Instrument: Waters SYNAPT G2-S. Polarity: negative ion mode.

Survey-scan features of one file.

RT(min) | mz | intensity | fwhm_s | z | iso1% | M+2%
5.43 | 471.091 | 8.4e2 | 5 | - | - | -
5.43 | 459.223 | 7.7e2 | 7 | 1 | 36 | -
5.43 | 569.062 | 5.5e2 | 4 | - | - | -
5.43 | 375.166 | 3.5e2 | 19 | - | - | -
5.44 | 267.124 | 1.1e3 | 10 | - | - | -
5.44 | 323.079 | 1.0e3 | 4 | - | - | -
5.44 | 432.226 | 7.6e2 | 5 | - | - | -
5.44 | 347.187 | 5.3e2 | 5 | - | - | -
5.44 | 343.140 | 5.1e2 | 4 | - | - | -
5.44 | 157.123 | 4.3e2 | 5 | - | - | -
5.44 | 289.169 | 3.7e2 | 4 | - | - | -
5.46 | 199.134 | 8.5e2 | 7 | - | - | -
5.46 | 171.103 | 4.0e2 | 23 | - | - | -
5.48 | 439.162 | 5.6e3 | 6 | 1 | 32 | -
5.48 | 191.144 | 1.3e3 | 5 | - | - | -
5.48 | 354.990 | 1.3e3 | 27 | - | - | -
5.48 | 299.056 | 1.2e3 | 9 | - | - | -
5.48 | 461.144 | 7.2e2 | 6 | - | - | -
5.48 | 559.113 | 6.1e2 | 6 | - | - | -
5.48 | 196.098 | 4.8e2 | 5 | - | - | -
5.48 | 447.131 | 4.2e2 | 5 | - | - | -
5.48 | 293.139 | 3.5e2 | 6 | - | - | -
5.50 | 201.113 | 4.0e3 | 5 | - | - | -
5.50 | 243.124 | 1.5e3 | 12 | - | - | -
5.50 | 287.107 | 8.5e2 | 19 | - | - | -
5.50 | 285.171 | 5.8e2 | 8 | - | - | -
5.50 | 224.047 | 5.8e2 | 5 | - | - | -
5.50 | 225.056 | 5.4e2 | 9 | - | - | -
5.50 | 240.125 | 4.1e2 | 17 | - | - | -
5.52 | 473.146 | 2.9e3 | 7 | 1 | 26 | -
5.52 | 351.000 | 1.4e3 | 24 | - | - | -
5.52 | 319.047 | 1.4e3 | 5 | - | - | -
5.52 | 280.119 | 1.2e3 | 4 | - | - | -
5.52 | 341.029 | 8.9e2 | 5 | - | - | -
5.52 | 237.054 | 8.3e2 | 5 | - | - | -
5.52 | 356.995 | 7.8e2 | 5 | - | - | -
5.52 | 282.021 | 3.8e2 | 9 | - | - | -
5.52 | 265.108 | 3.5e2 | 8 | - | - | -
5.54 | 395.172 | 2.2e3 | 6 | 1 | 24 | -
5.54 | 217.018 | 2.1e3 | 45 | - | - | -
